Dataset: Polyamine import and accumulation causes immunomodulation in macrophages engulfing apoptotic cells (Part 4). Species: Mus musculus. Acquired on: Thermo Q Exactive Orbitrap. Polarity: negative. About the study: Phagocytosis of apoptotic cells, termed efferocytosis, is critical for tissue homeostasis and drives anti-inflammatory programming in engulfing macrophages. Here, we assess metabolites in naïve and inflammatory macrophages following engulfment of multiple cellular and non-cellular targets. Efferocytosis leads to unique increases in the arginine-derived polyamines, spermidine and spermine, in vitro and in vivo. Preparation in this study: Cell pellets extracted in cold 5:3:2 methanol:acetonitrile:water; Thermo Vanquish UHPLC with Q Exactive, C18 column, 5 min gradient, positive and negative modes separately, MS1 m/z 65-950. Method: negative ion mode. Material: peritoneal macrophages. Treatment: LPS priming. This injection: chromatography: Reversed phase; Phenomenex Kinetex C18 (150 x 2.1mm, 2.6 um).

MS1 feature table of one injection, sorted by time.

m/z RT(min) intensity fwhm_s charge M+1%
240.076 3.86 2.2e4 11 - -
426.802 3.86 1.3e4 3 - -
336.868 3.86 2.5e4 8 - -
143.914 3.86 2.2e4 7 - -
120.895 3.86 1.3e4 4 - -
146.023 3.87 4.3e4 22 - -
208.934 3.87 3.0e4 9 - -
258.881 3.87 2.2e4 6 - -
218.898 3.87 1.9e4 3 - -
129.037 3.87 1.3e4 3 - -
150.888 3.88 8.4e4 8 - -
118.898 3.88 4.4e4 8 - -
74.960 3.88 2.9e4 8 - -
174.933 3.88 2.7e4 11 - -
505.987 3.88 2.7e4 22 - -
175.951 3.88 2.5e4 9 - -
152.885 3.88 2.2e4 8 - -
292.876 3.88 2.1e4 5 - -
247.896 3.88 2.0e4 7 - -
287.880 3.88 2.0e4 10 - -
160.070 3.88 1.7e4 8 - -
66.010 3.88 1.5e4 6 - -
372.842 3.88 1.5e4 3 - -
272.883 3.88 1.0e5 12 - -
100.984 3.88 1.0e5 8 - -
196.894 3.88 9.6e4 13 - -
115.029 3.88 6.9e4 90 - -
138.889 3.88 5.8e4 15 - -
352.856 3.88 5.1e4 12 1 27
273.883 3.88 2.7e4 12 - -
171.047 3.88 1.5e4 9 - -
96.971 3.88 1.4e4 6 - -
99.027 3.89 1.5e4 3 - -
132.922 3.90 1.4e5 8 - -
125.899 3.90 6.8e4 4 - -
161.099 3.90 4.1e4 13 - -
183.067 3.90 3.0e4 18 - -
115.002 3.90 2.1e4 8 - -
346.836 3.90 2.0e4 7 - -
174.985 3.90 1.4e4 8 - -
256.902 3.90 7.3e4 11 - -
274.879 3.90 6.8e4 14 - -
189.077 3.90 5.9e4 20 - -
190.072 3.90 3.0e4 15 - -
184.062 3.90 2.9e4 16 - -
188.057 3.90 2.5e4 19 - -
204.088 3.90 2.2e4 13 - -
152.082 3.90 2.1e4 26 - -
176.057 3.90 2.1e4 14 - -
116.009 3.90 1.8e4 18 - -
119.060 3.91 9.3e4 25 - -
110.071 3.91 8.7e4 28 - -
175.061 3.91 8.2e4 24 - -
285.083 3.91 5.2e4 16 - -
192.077 3.91 5.0e4 22 - -
160.062 3.91 4.4e4 7 - -
135.944 3.91 3.4e4 7 - -
146.046 3.91 2.8e4 6 - -
131.043 3.91 2.7e4 20 - -
165.041 3.91 2.6e4 19 - -
159.030 3.91 2.4e4 19 - -
214.073 3.91 2.4e4 11 - -
149.082 3.91 2.4e4 4 - -
158.035 3.91 2.4e4 17 - -
139.061 3.91 2.3e4 20 - -
188.093 3.91 2.0e4 16 - -
190.061 3.91 1.7e4 18 - -
133.922 3.91 1.7e4 4 - -
178.072 3.91 1.7e4 5 - -
200.057 3.91 1.6e4 10 - -
199.073 3.91 1.5e4 5 - -
196.062 3.91 1.3e4 3 - -
112.014 3.91 1.5e5 2 - -
94.003 3.91 1.5e5 3 - -
66.008 3.91 1.1e5 3 - -
93.019 3.91 8.8e4 3 - -
178.061 3.91 7.5e4 26 - -
84.019 3.91 6.0e4 16 - -
111.030 3.91 5.5e4 2 - -
127.025 3.91 5.5e4 2 - -
96.019 3.91 4.8e4 25 - -
137.009 3.91 4.8e4 3 - -
123.030 3.91 4.6e4 5 - -
136.025 3.91 4.2e4 2 - -
68.024 3.91 3.4e4 2 - -
117.019 3.91 3.2e4 3 - -
146.054 3.91 3.0e4 20 - -
151.025 3.91 2.6e4 3 - -
154.024 3.91 2.2e4 8 - -
125.046 3.91 2.2e4 5 - -
118.003 3.91 2.2e4 9 - -
153.040 3.91 2.1e4 15 - -
201.088 3.91 2.1e4 3 - -
167.045 3.91 2.1e4 4 - -
164.056 3.91 2.0e4 2 - -
210.078 3.91 2.0e4 10 - -
93.000 3.91 1.8e4 17 - -
227.041 3.91 1.6e4 3 - -
230.104 3.91 1.5e4 2 - -
185.046 3.91 1.3e4 2 - -
